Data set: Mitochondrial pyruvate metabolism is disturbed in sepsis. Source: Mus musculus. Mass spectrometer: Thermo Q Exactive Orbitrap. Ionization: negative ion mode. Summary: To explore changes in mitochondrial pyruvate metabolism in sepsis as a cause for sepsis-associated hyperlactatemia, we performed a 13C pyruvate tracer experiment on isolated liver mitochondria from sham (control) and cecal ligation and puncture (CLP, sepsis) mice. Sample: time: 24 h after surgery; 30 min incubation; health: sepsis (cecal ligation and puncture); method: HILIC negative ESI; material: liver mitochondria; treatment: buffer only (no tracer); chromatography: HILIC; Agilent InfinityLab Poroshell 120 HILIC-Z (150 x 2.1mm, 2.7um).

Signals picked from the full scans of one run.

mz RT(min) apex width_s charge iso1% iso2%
563.183 1.55 1.2e6 6 1 26 -
765.226 1.55 1.2e6 3 1 36 -
533.183 1.55 1.0e6 3 1 20 -
496.177 1.55 9.8e5 3 1 23 -
543.203 1.55 9.7e5 2 - - -
544.199 1.55 9.6e5 3 1 16 -
808.237 1.55 9.4e5 3 - - -
606.224 1.55 8.3e5 2 1 28 -
517.070 1.55 5.2e5 2 - - -
898.277 1.55 4.8e5 2 - - -
781.200 1.55 4.3e5 3 - - -
446.150 1.56 1.0e7 3 1 12 4
377.083 1.56 8.7e6 3 1 12 31
75.916 1.56 8.6e6 2 - - -
556.165 1.56 8.0e6 3 1 17 4
404.103 1.56 6.7e6 3 1 12 -
417.123 1.56 5.3e6 8 1 16 -
433.118 1.56 2.7e6 3 1 14 -
76.027 1.56 2.6e6 2 - - -
432.133 1.56 2.5e6 7 1 9 -
473.059 1.56 2.3e6 3 1 15 -
740.140 1.56 2.1e6 3 1 33 -
547.198 1.56 1.9e6 3 1 19 -
429.123 1.56 1.8e6 8 - - -
89.024 1.56 1.8e6 2 - - -
431.138 1.56 1.4e6 10 - - -
600.298 1.56 1.4e6 3 - - -
416.139 1.56 1.3e6 3 - - -
415.108 1.56 1.2e6 7 - - -
719.200 1.56 1.1e6 7 1 25 -
588.225 1.56 1.1e6 2 - - -
445.154 1.56 1.0e6 9 - - -
739.143 1.56 9.8e5 2 - - -
443.139 1.56 9.6e5 10 - - -
503.171 1.56 8.1e5 3 - - -
89.023 1.56 7.4e5 2 - - -
500.234 1.56 7.1e5 2 - - -
503.160 1.56 6.8e5 5 - - -
788.265 1.56 6.7e5 3 - - -
402.115 1.56 5.8e5 3 - - -
246.108 1.56 5.7e5 3 - - -
736.134 1.56 5.0e5 2 - - -
558.251 1.56 4.4e5 2 - - -
845.274 1.57 1.1e6 5 1 35 -
472.177 1.57 1.0e6 2 - - -
158.939 1.57 7.7e5 3 - - -
561.214 1.57 5.4e5 2 - - -
401.100 1.57 5.0e5 3 - - -
462.127 1.58 2.3e6 3 1 20 -
71.013 1.58 9.2e5 2 - - -
401.207 1.58 4.4e5 6 - - -
401.110 1.59 1.9e6 4 - - -
402.120 1.59 5.2e5 3 - - -
89.023 1.60 6.6e6 3 1 5 -
456.170 1.60 8.7e5 3 - - -
429.160 1.60 6.9e5 8 - - -
684.213 1.61 4.3e6 4 - - -
729.228 1.61 3.3e6 8 1 33 14
76.139 1.61 3.3e6 5 - - -
681.208 1.61 1.5e6 6 1 27 -
384.113 1.61 1.2e6 7 - - -
113.930 1.61 1.1e6 5 - - -
82.697 1.61 1.1e6 5 - - -
76.250 1.61 6.2e5 6 - - -
441.123 1.61 5.3e5 5 - - -
415.144 1.61 5.2e5 7 - - -
683.695 1.61 4.8e5 6 - - -
435.089 1.61 4.6e5 6 - - -
374.104 1.61 4.3e5 9 - - -
400.914 1.61 4.2e5 14 - - -
82.585 1.62 4.6e6 5 - - -
388.107 1.62 3.0e6 9 1 14 -
684.197 1.62 2.7e6 6 1 25 -
71.013 1.62 2.1e6 3 - - -
170.808 1.62 1.3e6 7 - - -
402.142 1.62 1.1e6 3 - - -
413.128 1.62 9.3e5 3 - - -
399.113 1.62 8.5e5 7 - - -
682.753 1.62 5.3e5 7 - - -
400.918 1.62 5.3e5 7 - - -
100.285 1.62 4.4e5 4 - - -
678.051 1.62 4.2e5 8 - - -
119.034 1.63 2.5e6 4 - - -
339.091 1.63 7.9e5 5 - - -
684.266 1.63 5.8e5 3 - - -
464.140 1.63 5.6e5 11 - - -
521.171 1.63 5.2e5 9 - - -
459.134 1.63 4.9e5 7 - - -
445.118 1.63 4.6e5 8 - - -
114.041 1.63 4.4e5 5 - - -
71.013 1.64 1.7e6 2 - - -
131.034 1.64 6.4e5 3 - - -
128.586 1.64 6.1e5 7 - - -
117.123 1.64 4.8e5 7 - - -
341.088 1.65 9.7e5 10 - - -
401.114 1.66 5.8e6 7 1 15 -
100.284 1.66 1.2e6 13 - - -
402.118 1.66 1.1e6 5 - - -
85.279 1.66 7.1e5 14 - - -
683.289 1.66 5.2e5 11 - - -
